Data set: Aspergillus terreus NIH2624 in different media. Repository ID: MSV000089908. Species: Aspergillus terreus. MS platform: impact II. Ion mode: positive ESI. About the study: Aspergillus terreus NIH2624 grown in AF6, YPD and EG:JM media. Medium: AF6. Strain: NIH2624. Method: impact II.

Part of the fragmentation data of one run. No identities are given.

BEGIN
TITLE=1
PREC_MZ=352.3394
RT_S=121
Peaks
(349.1842 100)
(249.9622 58)
(262.9868 35)
(205.0441 33)
(172.8592 32)
(350.1879 31)
(239.9723 28)
(275.8255 26)
(165.0503 24)
(192.9177 23)
(243.0643 23)
(271.8112 23)
(200.8611 22)
(189.0137 21)
(236.8846 21)
(287.8394 21)
(215.0653 21)
(324.8365 21)
(254.9044 20)
(227.8858 20)
(127.0878 19)
(231.9558 19)
(175.0684 18)
(199.9265 18)
(217.9170 18)
(244.8490 18)
(247.8892 18)
(219.0585 17)
END

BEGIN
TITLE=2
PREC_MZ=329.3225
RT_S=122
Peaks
(165.0497 100)
(268.9722 89)
(213.0702 87)
(190.9298 80)
(239.9671 69)
(193.9635 45)
(189.8716 41)
(266.9553 40)
(216.9789 39)
(225.9512 39)
(232.9664 39)
(207.0607 36)
(249.9628 34)
(205.0454 33)
(234.9765 33)
(164.0428 33)
(240.8157 31)
(189.0846 31)
(229.1161 31)
(204.9805 31)
(222.9702 31)
(247.0590 30)
(194.8584 29)
(133.0788 28)
(161.0924 28)
(207.8265 28)
(243.8478 28)
(248.9538 28)
END

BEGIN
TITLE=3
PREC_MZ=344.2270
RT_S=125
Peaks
(133.0816 100)
(181.0449 61)
(172.1287 37)
(276.8925 36)
(180.0374 35)
(171.0179 34)
(134.0845 32)
(231.0571 32)
(243.0645 30)
(266.9576 30)
(199.0123 29)
(259.0591 28)
(258.0304 28)
(203.9817 27)
(213.9473 27)
(233.9249 26)
(177.1075 26)
(195.1179 26)
(221.0381 26)
(230.9347 26)
(191.0289 25)
(179.0307 25)
(144.9525 25)
(258.9691 25)
(215.1385 24)
(216.9769 24)
(239.9621 24)
(298.2585 24)
END

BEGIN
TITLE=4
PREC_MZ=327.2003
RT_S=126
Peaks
(279.0922 100)
(201.0419 30)
(280.0965 25)
(264.8693 18)
(191.0653 18)
(197.8646 18)
(190.8688 18)
(217.0575 17)
(267.9935 17)
(199.9538 17)
(265.0799 16)
(151.0335 14)
(256.9308 14)
(172.8546 14)
(166.9478 14)
(184.8587 14)
(170.8387 14)
(202.8690 14)
(213.0701 13)
(190.9265 13)
(179.0271 13)
(188.9889 13)
(286.1512 13)
(179.9219 12)
(186.1789 12)
(111.0011 12)
(179.0645 12)
(191.9348 12)
END

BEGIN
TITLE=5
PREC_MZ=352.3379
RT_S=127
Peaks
(249.9660 100)
(215.0302 77)
(179.0298 72)
(245.0783 72)
(271.0211 71)
(187.0356 69)
(189.0525 66)
(243.0597 54)
(217.0430 46)
(151.0322 40)
(253.9495 40)
(185.0900 40)
(190.9576 40)
(262.9843 40)
(181.0438 36)
(214.8699 35)
(257.9784 35)
(178.0468 33)
(193.0453 33)
(227.1983 33)
(249.8256 30)
(350.1252 30)
(203.0290 29)
(161.1288 28)
(250.9654 28)
(259.0558 28)
(267.0769 28)
(189.1022 27)
END

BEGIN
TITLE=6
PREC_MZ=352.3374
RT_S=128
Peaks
(179.0307 100)
(215.0672 92)
(181.0462 74)
(227.1971 70)
(205.0430 61)
(262.9843 49)
(280.1333 49)
(187.0356 49)
(191.0661 48)
(189.0476 46)
(241.0474 46)
(180.0378 45)
(157.0607 45)
(249.9653 45)
(189.0900 38)
(187.0714 38)
(151.0329 36)
(219.0615 34)
(262.0375 34)
(217.0437 34)
(193.9626 33)
(336.1927 32)
(209.0191 31)
(137.1267 30)
(253.9505 30)
(307.1327 29)
(231.0664 28)
(113.0713 28)
END

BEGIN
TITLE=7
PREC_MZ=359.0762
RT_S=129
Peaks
(180.0367 100)
(179.0300 60)
(257.0782 51)
(314.0711 38)
(285.0768 35)
(181.0460 33)
(347.0761 33)
(239.0667 25)
(286.0779 24)
(203.8560 23)
(164.9797 23)
(267.0626 21)
(151.0329 20)
(182.0500 20)
(191.0287 20)
(145.9604 19)
(241.0812 18)
(227.8732 17)
(217.0457 16)
(225.0393 16)
(229.0784 14)
(255.0643 14)
(303.0857 14)
(313.0683 14)
(342.0676 14)
(252.9809 14)
(175.0351 14)
(185.0880 13)
END

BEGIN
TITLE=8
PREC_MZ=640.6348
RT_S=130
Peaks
(311.3116 100)
(329.3241 93)
(312.3149 36)
(133.0450 29)
(119.0294 27)
(149.0408 26)
(227.2150 24)
(330.3252 23)
(259.2432 22)
(331.2980 21)
(157.1360 19)
(309.2958 18)
(209.0065 17)
(640.6354 16)
(281.2703 15)
(291.1243 15)
(331.3321 15)
(473.0647 15)
(134.0471 15)
(189.1616 14)
(241.2290 14)
(346.0058 14)
(175.1465 14)
(354.8953 13)
(351.0277 13)
(335.9502 13)
(357.0734 13)
(199.1811 13)
END

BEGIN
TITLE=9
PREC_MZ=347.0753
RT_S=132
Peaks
(167.0292 100)
(153.0500 61)
(195.0253 56)
(347.0753 37)
(151.0338 29)
(217.0822 21)
(199.0709 18)
(245.0777 15)
(227.0674 15)
(173.0913 13)
(171.0767 12)
(204.0726 12)
(175.0717 11)
(276.8927 11)
(243.0637 11)
(219.0617 11)
(229.0818 10)
(221.9599 10)
(273.0715 10)
(179.0312 10)
(168.0329 10)
(255.0623 10)
(227.1965 9)
(203.0677 9)
(277.0680 9)
(201.0863 8)
(211.0709 8)
(213.0522 8)
END

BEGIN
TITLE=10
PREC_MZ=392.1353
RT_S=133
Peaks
(347.0759 100)
(149.0191 73)
(311.1671 40)
(309.1518 20)
(195.0247 18)
(180.0344 15)
(273.0752 13)
(348.0822 12)
(233.0413 12)
(250.9823 11)
(307.1353 10)
(283.0577 10)
(167.0661 9)
(189.0523 9)
(319.0813 9)
(211.0559 8)
(227.1982 8)
(181.0460 8)
(192.0732 8)
(251.9772 7)
(209.0439 7)
(193.0440 7)
(239.0675 7)
(245.9615 7)
(215.0302 7)
(252.0797 6)
(179.0310 6)
(167.0287 6)
END

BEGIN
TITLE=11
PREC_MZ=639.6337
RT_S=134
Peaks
(329.3228 100)
(311.3109 86)
(133.0444 74)
(605.4309 41)
(119.0300 30)
(371.3141 27)
(312.3163 25)
(245.2271 23)
(179.0275 22)
(331.3014 21)
(295.2809 21)
(307.1179 20)
(330.3269 20)
(169.1329 20)
(310.3000 19)
(331.3267 18)
(639.6357 18)
(319.8815 18)
(390.8823 18)
(508.3235 18)
(227.2165 17)
(385.9830 17)
(143.1217 17)
(339.1969 17)
(242.2365 16)
(443.1263 16)
(437.0925 16)
(256.2567 16)
END

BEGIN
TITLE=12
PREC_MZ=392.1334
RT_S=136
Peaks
(149.0186 100)
(240.9688 50)
(347.0770 29)
(180.0363 25)
(233.0394 23)
(150.0208 23)
(179.0285 19)
(311.1659 19)
(223.0033 18)
(221.9941 18)
(307.1334 18)
(268.9757 16)
(153.0500 15)
(327.1635 14)
(348.0808 14)
(150.0615 14)
(151.0699 14)
(258.9811 14)
(167.0279 14)
(309.1484 13)
(217.0464 13)
(286.9892 13)
(207.0062 13)
(203.0313 12)
(225.0399 12)
(243.0622 12)
(205.0457 12)
(283.0569 11)
END

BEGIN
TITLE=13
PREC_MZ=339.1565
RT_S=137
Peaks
(151.0706 100)
(257.0771 46)
(181.0447 40)
(205.0463 40)
(222.0733 35)
(179.0304 25)
(180.0359 25)
(197.0396 22)
(275.0891 22)
(169.0809 22)
(177.0485 21)
(201.0510 18)
(223.0118 17)
(217.0468 16)
(295.1911 16)
(231.0588 16)
(183.0241 16)
(233.9673 15)
(161.0187 15)
(290.0676 14)
(274.2176 13)
(231.0278 13)
(125.0066 13)
(245.0786 12)
(276.0917 12)
(173.0622 12)
(205.9613 12)
(221.0751 12)
END

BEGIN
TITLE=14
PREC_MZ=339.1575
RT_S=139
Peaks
(151.0710 100)
(257.0786 58)
(275.0903 47)
(169.0809 40)
(181.0464 28)
(139.0331 25)
(160.9869 23)
(187.0723 22)
(211.9640 21)
(217.0462 21)
(231.0606 21)
(245.0794 21)
(161.0547 20)
(258.0827 19)
(223.0004 19)
(205.9605 18)
(207.0305 18)
(221.0405 18)
(247.0938 18)
(221.9917 18)
(239.9625 17)
(179.0664 17)
(127.0342 17)
(260.9725 17)
(177.0485 16)
(229.0828 16)
(284.2922 16)
(211.1415 16)
END

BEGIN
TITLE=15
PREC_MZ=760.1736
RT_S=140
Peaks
(151.0705 100)
(301.1428 33)
(302.1449 12)
(399.1092 10)
(152.0739 9)
(381.1002 7)
(401.0557 5)
END

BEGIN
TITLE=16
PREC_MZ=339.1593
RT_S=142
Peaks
(151.0707 100)
(181.0444 57)
(257.0785 38)
(223.0035 37)
(243.0635 34)
(275.0907 31)
(322.1389 30)
(199.0703 20)
(171.0757 19)
(177.0499 19)
(169.0809 17)
(320.1946 17)
(222.0739 16)
(197.0389 16)
(189.0502 16)
(178.0521 15)
(231.0596 15)
(247.0948 15)
(284.2907 15)
(253.9884 14)
(280.1383 14)
(218.0865 14)
(241.9571 14)
(271.0951 14)
(247.9504 13)
(139.0696 13)
(196.0630 13)
(190.0890 13)
END

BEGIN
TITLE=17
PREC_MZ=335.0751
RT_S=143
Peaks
(187.0714 100)
(215.0680 100)
(243.0638 83)
(314.0645 66)
(177.0499 64)
(207.0625 57)
(188.0782 55)
(179.0297 47)
(205.0435 46)
(189.0869 45)
(180.0359 45)
(322.1369 42)
(164.8694 41)
(215.0281 40)
(233.0765 39)
(217.0838 39)
(184.0484 37)
(187.0342 37)
(295.1929 36)
(240.9673 34)
(254.8635 33)
(289.0691 32)
(261.0756 32)
(246.0464 30)
(221.9939 28)
(193.0117 27)
(191.0661 27)
(272.8770 27)
END

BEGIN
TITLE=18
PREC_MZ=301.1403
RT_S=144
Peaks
(151.0707 100)
(173.8652 20)
(181.0829 19)
(113.0543 18)
(227.1946 16)
(172.8557 14)
(160.9787 11)
(256.2686 11)
(208.8735 10)
(238.1015 10)
(259.0577 10)
(242.2460 9)
(177.9383 9)
(217.8617 9)
(210.8719 9)
(209.9684 8)
(154.9968 8)
(173.0907 8)
(182.0828 8)
(221.9324 8)
(215.1386 8)
(187.8568 8)
(133.0942 8)
(169.9993 8)
(185.9229 8)
(211.9703 8)
(162.9785 8)
(194.9219 8)
END

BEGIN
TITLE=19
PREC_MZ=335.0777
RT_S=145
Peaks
(151.0704 100)
(243.0641 77)
(227.1976 53)
(229.0465 52)
(188.0770 48)
(179.0637 47)
(217.0823 44)
(215.0672 38)
(221.9660 38)
(181.0817 37)
(232.9627 35)
(161.0973 34)
(227.0672 34)
(179.1060 32)
(253.9475 30)
(195.0570 29)
(191.0663 28)
(151.0337 27)
(231.9754 26)
(167.0296 25)
(176.0391 25)
(181.0102 25)
(293.0941 25)
(236.9466 24)
(237.9714 24)
(168.8667 23)
(179.0283 23)
(231.0630 23)
END

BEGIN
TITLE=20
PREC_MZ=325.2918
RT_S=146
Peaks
(279.0914 100)
(201.0429 44)
(151.0699 41)
(280.0951 20)
(165.0491 14)
(190.9975 13)
(221.0604 13)
(187.0365 13)
(123.0761 13)
(235.0733 11)
(238.0122 11)
(172.8584 11)
(182.9719 10)
(211.0342 10)
(188.0714 9)
(178.9414 9)
(229.9452 9)
(169.9010 9)
(191.0669 9)
(193.0483 9)
(195.0295 9)
(133.0240 9)
(235.9847 9)
(161.9709 9)
(213.0493 9)
(258.9697 8)
(213.0168 8)
(115.9546 8)
END

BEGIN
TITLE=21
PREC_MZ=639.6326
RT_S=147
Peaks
(639.6320 100)
(311.3095 10)
(329.3226 10)
(605.4282 9)
(507.3205 8)
(151.0698 6)
(312.3182 4)
(508.3228 3)
(371.3141 3)
(606.4349 3)
(607.4380 3)
(559.9422 2)
(401.0582 2)
(351.0141 2)
(339.1563 2)
(389.9729 2)
(403.3410 2)
(522.9877 2)
(556.7827 2)
(601.8494 2)
(485.9283 2)
(330.3286 2)
(442.9858 2)
(484.8618 2)
(480.8248 2)
(548.8257 2)
(397.0230 2)
(525.0813 2)
END

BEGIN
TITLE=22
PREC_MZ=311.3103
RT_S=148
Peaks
(168.8633 100)
(196.0561 79)
(177.0880 59)
(179.0319 55)
(256.2625 45)
(181.0454 43)
(205.0779 42)
(221.0403 40)
(167.0322 39)
(193.8678 38)
(195.0241 37)
(215.0329 36)
(139.1066 35)
(141.0524 35)
(212.1570 35)
(164.0364 34)
(181.1213 34)
(119.0450 33)
(160.9862 32)
(177.0483 32)
(183.0595 31)
(238.8918 31)
(210.8721 31)
(239.9692 31)
(245.8878 30)
(199.0313 30)
(215.1774 30)
(175.0720 29)
END

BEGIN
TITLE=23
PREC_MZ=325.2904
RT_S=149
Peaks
(279.0930 100)
(201.0443 38)
(213.0724 31)
(280.0960 24)
(219.0632 21)
(172.8589 21)
(181.0470 20)
(151.0689 18)
(287.9893 18)
(249.9632 18)
(200.8645 17)
(189.0195 16)
(166.9946 16)
(218.9105 16)
(202.8659 16)
(275.9471 16)
(190.8677 15)
(231.0583 14)
(210.0280 14)
(203.0667 14)
(207.1156 14)
(210.9195 14)
(194.0399 14)
(199.1658 13)
(150.9800 13)
(209.0337 13)
(325.2856 13)
(168.0045 13)
END

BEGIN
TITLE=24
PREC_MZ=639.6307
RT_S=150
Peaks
(639.6312 100)
(311.3122 11)
(329.3231 8)
(605.4279 8)
(507.3152 6)
(151.0702 6)
(508.3210 5)
(606.4335 4)
(405.3174 4)
(607.4321 4)
(330.3220 3)
(312.3127 3)
(507.9101 2)
(524.2463 2)
(509.3141 2)
(324.1111 2)
(385.3314 2)
(559.9130 2)
(287.9455 2)
(560.1021 2)
(371.3168 2)
(173.0544 2)
(403.3416 2)
(313.3167 1)
(595.3405 1)
(523.0845 1)
(152.0718 1)
(172.1294 1)
END

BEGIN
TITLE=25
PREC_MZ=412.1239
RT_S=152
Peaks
(151.0710 100)
(240.9680 83)
(181.0443 78)
(303.0874 65)
(258.9780 63)
(184.0133 53)
(179.0289 49)
(259.0585 44)
(217.0796 41)
(275.0873 40)
(249.0355 37)
(309.1533 34)
(281.9780 33)
(204.0325 31)
(227.0319 31)
(205.0440 31)
(270.9916 31)
(207.8352 31)
(223.0018 31)
(277.9331 31)
(203.0657 30)
(350.0951 30)
(211.1392 30)
(285.0755 29)
(252.0782 28)
(276.0928 28)
(270.2763 28)
(201.0876 28)
END

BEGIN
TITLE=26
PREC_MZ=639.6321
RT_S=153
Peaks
(639.6328 100)
(329.3228 9)
(605.4255 6)
(606.4282 6)
(311.3115 5)
(387.3103 5)
(507.3165 4)
(508.3285 4)
(312.3149 4)
(371.3207 3)
(151.0720 3)
(405.3231 3)
(119.0295 2)
(210.0853 2)
(385.9109 2)
(405.0852 2)
(595.0137 2)
(133.0439 2)
(526.3356 2)
(554.9072 2)
(331.3147 2)
(313.2911 2)
(524.9141 1)
(525.3314 1)
(482.0090 1)
(553.7973 1)
(452.1131 1)
(538.8423 1)
END

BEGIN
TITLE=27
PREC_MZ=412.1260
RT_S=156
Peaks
(395.0984 100)
(349.0910 91)
(412.1223 48)
(387.2060 48)
(345.0599 43)
(254.0932 42)
(240.9694 41)
(257.9954 38)
(240.0783 36)
(310.1575 34)
(271.1503 33)
(369.1965 30)
(151.0693 29)
(364.1881 28)
(375.0705 24)
(301.0016 23)
(388.2119 23)
(195.1174 21)
(217.1019 20)
(268.1105 19)
(298.9468 19)
(396.1017 19)
(259.9957 18)
(328.1717 18)
(329.1753 18)
(242.9853 17)
(118.0797 17)
(374.1767 17)
END

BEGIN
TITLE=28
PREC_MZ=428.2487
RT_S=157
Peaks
(411.2217 100)
(217.1031 36)
(412.2259 24)
(428.2490 21)
(365.0864 13)
(393.0798 10)
(354.8731 9)
(310.1585 8)
(155.0649 7)
(338.1910 6)
(411.0918 6)
(347.0759 5)
(133.0806 5)
(243.1215 5)
(323.1664 5)
(406.1797 5)
(413.2238 4)
(261.1346 4)
(284.2947 4)
(282.2764 4)
END

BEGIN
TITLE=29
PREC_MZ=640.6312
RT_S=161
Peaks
(311.3110 100)
(329.3221 85)
(133.0453 83)
(312.3118 57)
(330.3274 55)
(149.0406 53)
(119.0297 28)
(543.7433 26)
(331.2970 25)
(605.4323 24)
(606.4290 22)
(287.2753 19)
(151.0694 19)
(389.9115 17)
(398.7030 17)
(231.2097 17)
(640.6402 17)
(165.9849 17)
(507.3179 17)
(509.3187 16)
(211.1378 16)
(281.0989 16)
(385.8463 16)
(508.3185 16)
(504.9423 16)
(166.0822 16)
(241.2351 16)
(352.9243 16)
END

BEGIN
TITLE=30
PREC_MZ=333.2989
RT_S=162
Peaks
(250.9604 100)
(268.9695 60)
(330.0919 56)
(218.8622 54)
(181.0435 51)
(222.9667 49)
(270.2759 47)
(254.8662 44)
(236.0462 42)
(252.8288 41)
(270.8279 40)
(203.9930 40)
(224.0658 38)
(232.9633 38)
(164.8680 36)
(137.0542 36)
(169.0637 36)
(121.0075 35)
(221.9610 35)
(278.9772 34)
(197.9572 34)
(157.9617 33)
(201.0158 33)
(207.0265 33)
(248.9585 33)
(228.1997 32)
(239.9704 32)
(155.1017 31)
END

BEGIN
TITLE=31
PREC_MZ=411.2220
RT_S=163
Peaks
(240.9691 100)
(223.0612 85)
(184.0155 80)
(151.0716 77)
(285.0723 77)
(231.0630 71)
(301.0684 68)
(235.0585 65)
(267.9991 63)
(239.0706 62)
(354.8724 61)
(247.2027 60)
(310.8073 55)
(181.0587 53)
(252.9767 53)
(238.9845 53)
(373.1730 53)
(241.0849 52)
(217.0462 52)
(207.0254 51)
(276.9812 51)
(281.9857 50)
(311.1678 49)
(271.0625 47)
(226.0592 45)
(274.0794 45)
(155.9841 44)
(191.9804 43)
END

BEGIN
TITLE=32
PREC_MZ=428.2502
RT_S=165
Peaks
(133.0806 100)
(155.0663 69)
(169.9984 48)
(261.1341 41)
(287.1444 39)
(347.1608 38)
(151.0909 37)
(192.0278 36)
(213.0315 36)
(133.0448 34)
(219.1193 33)
(149.0393 32)
(295.8049 31)
(249.9764 30)
(281.0995 30)
(265.8496 29)
(217.1033 29)
(177.1076 28)
(129.0490 27)
(224.0044 27)
(329.1113 27)
(205.0827 26)
(181.0484 26)
(221.9963 25)
(190.9407 25)
(125.0542 24)
(199.0988 24)
(131.0624 24)
END

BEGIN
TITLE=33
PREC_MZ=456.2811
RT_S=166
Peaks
(211.1414 100)
(151.0708 86)
(411.2202 81)
(195.1190 58)
(179.0289 57)
(272.9651 55)
(264.0492 53)
(256.2626 51)
(267.9672 49)
(357.8623 49)
(351.0898 48)
(434.0629 45)
(255.0069 45)
(341.9113 44)
(268.8422 41)
(347.1787 39)
(291.1119 39)
(275.0902 38)
(336.1935 38)
(291.2345 37)
(173.1138 36)
(355.9492 36)
(223.0382 35)
(159.0739 35)
(174.1544 35)
(361.8391 35)
(264.8649 34)
(263.0172 34)
END

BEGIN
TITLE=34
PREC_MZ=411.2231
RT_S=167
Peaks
(151.0713 100)
(257.0782 83)
(235.0935 81)
(197.0421 76)
(211.1399 71)
(153.0494 71)
(226.0610 69)
(231.0609 67)
(281.9422 66)
(271.0616 63)
(183.0623 58)
(195.0238 58)
(212.0555 58)
(234.9888 57)
(173.0560 56)
(249.0358 55)
(133.0794 55)
(278.9652 55)
(235.0555 53)
(303.0841 53)
(263.0893 52)
(210.0261 52)
(162.0943 51)
(259.0974 49)
(219.0440 48)
(254.0934 47)
(300.9957 41)
(313.8025 41)
END

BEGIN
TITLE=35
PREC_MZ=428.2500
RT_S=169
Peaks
(155.0659 100)
(177.1065 63)
(133.0804 56)
(195.1178 37)
(243.1205 34)
(411.2250 32)
(137.0546 31)
(173.0771 29)
(261.1310 27)
(175.0918 25)
(111.0382 25)
(199.0930 23)
(213.1073 23)
(262.0294 23)
(367.1955 22)
(287.1480 21)
(305.1570 21)
(223.0036 21)
(145.0808 20)
(125.0549 20)
(131.0650 19)
(165.0490 16)
(424.4528 16)
(230.9908 16)
(200.0953 15)
(349.1835 15)
(219.1190 15)
(227.0668 15)
END

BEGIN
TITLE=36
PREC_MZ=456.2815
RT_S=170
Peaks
(151.0712 100)
(265.0134 99)
(211.1387 79)
(169.9966 78)
(175.0923 74)
(241.0115 74)
(287.1513 73)
(252.9775 72)
(155.1029 72)
(277.9709 71)
(173.0763 70)
(310.1548 65)
(301.0382 63)
(348.9991 59)
(329.0275 57)
(223.0025 56)
(266.9548 54)
(344.9226 53)
(411.2201 53)
(258.9993 52)
(166.9363 51)
(291.1120 51)
(339.8046 49)
(178.0574 48)
(196.0104 48)
(177.1084 47)
(323.2325 47)
(262.0254 46)
END

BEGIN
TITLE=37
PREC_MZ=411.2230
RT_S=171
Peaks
(184.0143 100)
(299.9485 66)
(181.9965 60)
(273.0733 59)
(231.0299 56)
(198.0282 53)
(293.9585 51)
(323.2239 50)
(249.0742 49)
(257.0761 46)
(301.0697 44)
(139.0690 43)
(181.0461 43)
(227.0644 42)
(219.0439 40)
(155.0637 40)
(243.0620 40)
(283.8113 39)
(115.9564 39)
(267.1036 39)
(268.1079 38)
(151.0715 38)
(205.0475 38)
(133.0807 37)
(149.0197 37)
(223.1100 37)
(234.9903 36)
(186.9661 35)
END

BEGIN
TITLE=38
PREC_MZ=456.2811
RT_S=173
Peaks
(155.0668 100)
(181.0457 77)
(151.0698 73)
(339.0366 52)
(181.0813 47)
(211.1408 46)
(411.2210 46)
(141.9678 45)
(297.9744 43)
(417.1513 43)
(258.0383 41)
(339.1999 38)
(291.1154 35)
(155.1014 35)
(111.0767 34)
(279.8966 34)
(297.0090 34)
(298.0745 34)
(248.9732 33)
(262.0237 33)
(366.9059 33)
(279.0916 33)
(385.1338 33)
(237.0505 32)
(401.4149 32)
(168.0185 32)
(239.9447 32)
(220.8688 31)
END

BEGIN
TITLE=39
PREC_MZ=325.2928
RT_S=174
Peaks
(279.0906 100)
(201.0422 47)
(231.0628 42)
(172.8581 35)
(280.0961 34)
(245.0775 26)
(179.0309 24)
(206.9635 22)
(168.9928 19)
(153.1194 18)
(263.0902 18)
(238.8846 17)
(181.0441 17)
(210.8265 17)
(136.9162 16)
(180.9738 15)
(117.0520 14)
(157.0603 14)
(221.9679 14)
(145.9485 13)
(232.8929 13)
(261.0703 13)
(180.0368 13)
(207.9902 13)
(213.0877 13)
(226.0970 13)
(187.0250 13)
(218.0871 13)
END

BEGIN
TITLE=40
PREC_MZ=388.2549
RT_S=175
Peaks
(149.0191 100)
(179.0285 41)
(267.0624 38)
(309.1501 37)
(180.0369 34)
(219.0605 34)
(295.0601 30)
(307.1349 30)
(207.0293 29)
(248.8994 28)
(216.0831 28)
(327.1611 27)
(243.0274 26)
(329.1774 26)
(187.0357 25)
(261.9673 24)
(239.0697 23)
(191.0727 22)
(223.0003 22)
(328.0795 20)
(212.9160 19)
(233.0411 19)
(283.0200 19)
(284.9884 19)
(211.1395 18)
(234.9934 18)
(147.1073 17)
(174.9638 17)
END

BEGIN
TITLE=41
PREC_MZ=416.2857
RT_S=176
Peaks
(225.0426 100)
(149.0189 88)
(257.8128 67)
(133.0808 66)
(318.9594 65)
(339.1982 64)
(337.1767 62)
(211.1402 60)
(281.8202 58)
(179.0667 58)
(185.0523 56)
(235.0933 56)
(237.0203 56)
(301.0386 51)
(261.0227 50)
(220.0099 49)
(357.2118 46)
(223.0016 45)
(238.8223 45)
(205.0474 44)
(287.0915 44)
(206.8906 44)
(219.9815 43)
(285.9330 43)
(201.9772 42)
(159.9656 41)
(327.0851 41)
(372.0020 41)
END

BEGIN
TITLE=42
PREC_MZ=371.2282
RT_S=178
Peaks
(133.0810 100)
(227.1256 90)
(177.1076 80)
(371.2275 62)
(197.0413 35)
(253.9953 32)
(327.2012 32)
(283.1753 28)
(368.3875 25)
(254.0933 25)
(357.0623 24)
(351.0739 23)
(215.9735 21)
(341.3057 20)
(247.0282 19)
(195.0256 19)
(209.1130 19)
(333.0974 19)
(240.0806 18)
(303.8216 18)
(239.9375 17)
(318.9904 17)
(329.0652 17)
(129.0497 17)
(322.0207 16)
(265.1619 16)
(166.0896 16)
(258.9502 16)
END

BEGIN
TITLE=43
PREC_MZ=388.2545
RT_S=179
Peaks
(149.0181 100)
(133.0815 67)
(177.1078 33)
(134.0854 13)
(219.0620 13)
(167.0307 12)
(223.9736 9)
(295.0613 9)
(267.0618 9)
(309.1498 9)
(243.0280 9)
(179.0302 8)
(195.0255 7)
(211.1388 7)
(197.0403 7)
(239.1443 7)
(150.0638 7)
(211.0720 6)
(216.0903 6)
(261.9731 6)
(232.0653 6)
(222.9993 6)
(221.1334 6)
(259.0937 6)
(229.9355 6)
(268.9732 6)
(322.2499 6)
(196.0621 5)
END

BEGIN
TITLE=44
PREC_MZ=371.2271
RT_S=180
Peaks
(179.0302 100)
(253.9950 55)
(231.0641 45)
(295.0591 44)
(234.9676 42)
(221.8660 42)
(167.0664 41)
(133.0806 40)
(215.0654 40)
(181.0439 37)
(250.8678 37)
(182.9468 37)
(227.0306 36)
(217.9242 35)
(333.1842 35)
(155.0821 33)
(189.9478 33)
(368.3930 33)
(216.0675 33)
(271.0602 33)
(314.9723 33)
(247.0585 33)
(231.0967 32)
(285.8006 32)
(249.9782 31)
(132.9570 30)
(275.8548 30)
(289.8309 30)
END

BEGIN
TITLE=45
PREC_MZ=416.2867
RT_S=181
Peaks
(133.0810 100)
(261.0061 83)
(339.1980 75)
(337.1792 69)
(235.0000 50)
(244.0619 46)
(211.1423 44)
(276.8481 40)
(251.9912 39)
(225.0417 37)
(222.9648 37)
(217.8709 36)
(253.0134 35)
(205.0811 33)
(280.0244 33)
(374.1693 32)
(226.0527 31)
(257.9658 31)
(275.0536 31)
(298.0121 31)
(233.0746 30)
(301.0693 30)
(181.0860 29)
(240.9686 28)
(300.9871 28)
(270.8530 28)
(285.0761 28)
(268.8307 27)
END

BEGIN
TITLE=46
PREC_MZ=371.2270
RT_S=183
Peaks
(197.0407 100)
(152.9297 71)
(121.0614 71)
(327.2094 66)
(181.0805 62)
(181.0456 61)
(151.0714 59)
(225.0395 58)
(203.0668 58)
(180.0368 55)
(201.8605 53)
(229.0834 52)
(205.0833 51)
(234.9909 51)
(131.9242 47)
(195.9292 45)
(250.9638 45)
(205.9626 42)
(247.0239 42)
(181.9606 41)
(205.0564 40)
(211.9739 39)
(205.8507 38)
(259.9012 38)
(231.0688 38)
(202.9517 37)
(137.1252 36)
(156.9635 36)
END

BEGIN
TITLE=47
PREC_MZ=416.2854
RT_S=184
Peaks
(337.1811 100)
(339.1969 95)
(208.9854 87)
(149.0177 82)
(226.0470 79)
(133.0793 75)
(151.0702 71)
(357.2072 69)
(211.1388 66)
(299.0518 66)
(261.0765 61)
(209.0498 60)
(236.0122 56)
(317.0630 56)
(219.0960 52)
(207.0079 48)
(265.9930 48)
(214.8677 46)
(293.0982 46)
(229.0442 46)
(255.0997 46)
(261.0046 44)
(297.9980 44)
(171.9997 43)
(291.8471 42)
(322.7991 42)
(325.0368 42)
(285.8075 42)
END

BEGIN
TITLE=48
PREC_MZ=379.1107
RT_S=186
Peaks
(197.0405 100)
(181.0454 29)
(379.1127 22)
(359.0744 16)
(355.1949 11)
(363.0718 11)
(279.0317 9)
(267.2659 8)
(341.3026 8)
(195.1170 8)
(377.0873 7)
(336.1971 7)
(179.0302 6)
(198.0434 6)
(327.0485 6)
(324.0211 6)
(337.1824 6)
(289.0691 6)
(338.1886 5)
(211.1395 5)
(303.0814 5)
(363.3107 5)
(251.0892 5)
(316.8923 5)
(199.0440 4)
(244.0597 4)
(302.0157 4)
(356.1961 4)
END

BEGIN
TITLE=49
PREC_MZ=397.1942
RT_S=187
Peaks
(311.1665 100)
(310.1569 36)
(285.9520 32)
(394.1875 32)
(330.1783 31)
(195.1217 27)
(313.1647 26)
(395.1082 24)
(329.1776 21)
(320.7852 20)
(314.1685 19)
(361.0882 19)
(226.0602 18)
(291.0434 18)
(312.1682 18)
(184.0110 17)
(215.0134 17)
(313.9415 17)
(348.9512 17)
(349.0574 17)
(328.0680 17)
(211.1420 16)
(284.9971 16)
(141.9539 16)
(360.0921 16)
(377.1022 16)
(280.8826 16)
(318.7853 16)
END

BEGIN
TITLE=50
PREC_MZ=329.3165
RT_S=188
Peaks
(285.2772 100)
(183.0978 69)
(270.2769 67)
(221.0403 66)
(291.9848 64)
(326.2924 58)
(267.0530 49)
(265.0666 46)
(226.8706 45)
(284.9615 45)
(291.0469 45)
(262.9833 44)
(201.9529 43)
(219.9638 43)
(172.1279 42)
(163.1429 41)
(250.9636 41)
(272.8781 41)
(187.0364 39)
(311.0729 38)
(217.0495 37)
(278.9677 37)
(285.9287 37)
(326.3381 37)
(281.0924 36)
(222.9645 36)
(263.0927 35)
(267.9629 35)
END

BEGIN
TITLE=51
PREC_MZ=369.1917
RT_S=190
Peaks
(227.1244 100)
(228.1264 31)
(349.0902 29)
(129.0501 28)
(258.9554 25)
(177.1069 23)
(233.0412 19)
(263.2361 18)
(327.2091 18)
(257.9477 16)
(307.9337 16)
(355.2269 16)
(200.9570 15)
(133.0813 15)
(307.0447 15)
(291.2250 14)
(326.0222 14)
(285.0481 14)
(313.0710 14)
(289.0658 14)
(330.0666 14)
(227.9451 14)
(281.8674 14)
(250.8928 13)
(366.0963 13)
(271.0403 13)
(366.1183 13)
(230.0802 13)
END
